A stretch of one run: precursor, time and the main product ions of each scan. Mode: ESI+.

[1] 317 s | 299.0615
strong (>30%): 299.0606
medium (5-30%): 266.9969 281.0523 283.0299 285.0291

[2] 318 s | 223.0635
strong (>30%): 131.0016 149.0119 223.0654
medium (5-30%): 56.9654 73.0474 80.1112 83.0776 91.0579 93.0539 100.9914 112.9914 167.0224 186.0521 207.0306 209.0112

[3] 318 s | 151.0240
strong (>30%): 133.0345 151.0240
medium (5-30%): 81.0706 93.0760 95.0863 103.0242 105.0702 117.9657

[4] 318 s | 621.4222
strong (>30%): 74.0970 183.1620
medium (5-30%): 147.1852 185.1593 303.3258
weak (<5%): 51.0702 63.0863

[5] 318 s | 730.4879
strong (>30%): 74.0969 183.1621
medium (5-30%): 56.9843 147.1851 185.1591 189.9952 218.0345 292.2287
weak (<5%): 181.9614 192.7943

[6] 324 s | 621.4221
strong (>30%): 74.0969 183.1623
medium (5-30%): 147.1857 185.1593 303.3364
weak (<5%): 108.0290 475.2530

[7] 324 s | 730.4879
strong (>30%): 74.0970 183.1618
medium (5-30%): 147.1856 185.1590 218.0288 303.3148
weak (<5%): 61.0832 89.9606

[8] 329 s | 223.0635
strong (>30%): 131.0014 149.0121 167.0229 223.0664
medium (5-30%): 56.9654 73.0472 91.0577 96.9639 100.9910 106.0497 172.0279 207.0327 209.0110

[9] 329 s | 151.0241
strong (>30%): 133.0347 151.0237
medium (5-30%): 80.0309 103.0237 121.0352

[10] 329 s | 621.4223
strong (>30%): 74.0969 183.1622
medium (5-30%): 82.0106 89.1130 147.1854 185.1584 303.3207
weak (<5%): 303.3564

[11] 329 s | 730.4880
strong (>30%): 74.0969 183.1621
medium (5-30%): 147.1853 185.1591 218.0400 292.2258 303.3249 562.3091 617.2432
weak (<5%): 73.9304 100.0418 171.0181 195.9299 648.2483

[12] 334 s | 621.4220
strong (>30%): 74.0969 183.1621
medium (5-30%): 147.1854 185.1592
weak (<5%): 61.9847 79.0835 83.9198 225.0381

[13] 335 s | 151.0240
strong (>30%): 133.0346 151.0238
medium (5-30%): 73.0082 81.0705 103.0240 103.1406

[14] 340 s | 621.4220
strong (>30%): 74.0969 183.1617
medium (5-30%): 147.1850 185.1583
weak (<5%): 321.2710 560.9955

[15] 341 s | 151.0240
strong (>30%): 133.0344 151.0242

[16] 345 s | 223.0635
strong (>30%): 131.0014 149.0120 167.0225
medium (5-30%): 56.9653 66.0399 73.0472 75.0444 91.0578 100.9914 112.8421 172.0281 207.0319 209.0112 223.0637

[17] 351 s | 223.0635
strong (>30%): 131.0012 149.0121 223.0666
medium (5-30%): 54.0341 56.9654 73.0474 74.9764 91.0577 100.9914 110.9691 167.0224 207.0332 209.0110

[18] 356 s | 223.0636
strong (>30%): 131.0014 149.0120 167.0224 218.0262 223.0643
medium (5-30%): 56.9654 73.0474 91.0577 96.0746 100.9904 130.0563 130.0705 207.0332 209.0111

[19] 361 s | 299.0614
strong (>30%): 218.1670 299.0612
medium (5-30%): 259.8817 281.0504 283.0294

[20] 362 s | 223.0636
strong (>30%): 131.0016 149.0118 218.0268
medium (5-30%): 56.9654 73.0475 91.0576 100.9909 104.0679 167.0222 207.0338 209.0125 223.0629

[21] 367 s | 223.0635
strong (>30%): 131.0016 149.0120
medium (5-30%): 56.9655 73.0472 91.0580 167.0230 172.0285 207.0322 209.0118 213.0344 223.0635

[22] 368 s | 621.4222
strong (>30%): 74.0970 183.1622
medium (5-30%): 147.1853 185.1591 218.0187 218.0441
weak (<5%): 56.9366 303.3400 325.3771 432.6684

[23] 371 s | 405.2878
strong (>30%): 74.0970
medium (5-30%): 116.0042 135.0160 218.1505 218.1763 236.8574

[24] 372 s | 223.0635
strong (>30%): 131.0014 149.0121 223.0647
medium (5-30%): 56.9655 73.0473 91.0579 96.1216 102.0470 167.0225 207.0329 209.0118

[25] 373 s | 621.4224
strong (>30%): 74.0969 183.1625
medium (5-30%): 147.1858 185.1599 218.0250 218.0491 303.3301
weak (<5%): 53.9270 172.0537 445.6952 489.9036

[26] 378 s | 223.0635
strong (>30%): 131.0016 149.0120 167.0224 223.0659
medium (5-30%): 56.9655 73.0473 76.0196 91.0577 207.0323 209.0113

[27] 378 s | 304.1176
strong (>30%): 258.1101 304.1169
medium (5-30%): 122.0600 138.0908 164.0703 202.1229 230.1166 286.1064
weak (<5%): 70.0655 190.0865 215.1057 216.1020 224.2584 265.7206

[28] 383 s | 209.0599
strong (>30%): 123.0233 135.0231 153.0331 209.0603
medium (5-30%): 133.0076 140.9864 147.0230 149.0382 161.0384 173.0378 185.9270 191.0487 203.9376
weak (<5%): 60.9695 110.9224

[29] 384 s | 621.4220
strong (>30%): 74.0969 183.1621
medium (5-30%): 147.1852 185.1589 218.0233 218.0491
weak (<5%): 137.9553 142.0230 154.0379 414.1767

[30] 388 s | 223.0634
strong (>30%): 131.0016 149.0120 223.0651
medium (5-30%): 53.0249 56.9654 73.0472 81.9461 91.0575 93.0542 103.1338 167.0224 202.8088 207.0324 209.0115

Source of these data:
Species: Synechococcus elongatus
Mass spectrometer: Q Exactive HF
Preparation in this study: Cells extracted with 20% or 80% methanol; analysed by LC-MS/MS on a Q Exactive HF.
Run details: extract: 80% methanol; strain: PCC 7942; genotype: cutA knockout
Study: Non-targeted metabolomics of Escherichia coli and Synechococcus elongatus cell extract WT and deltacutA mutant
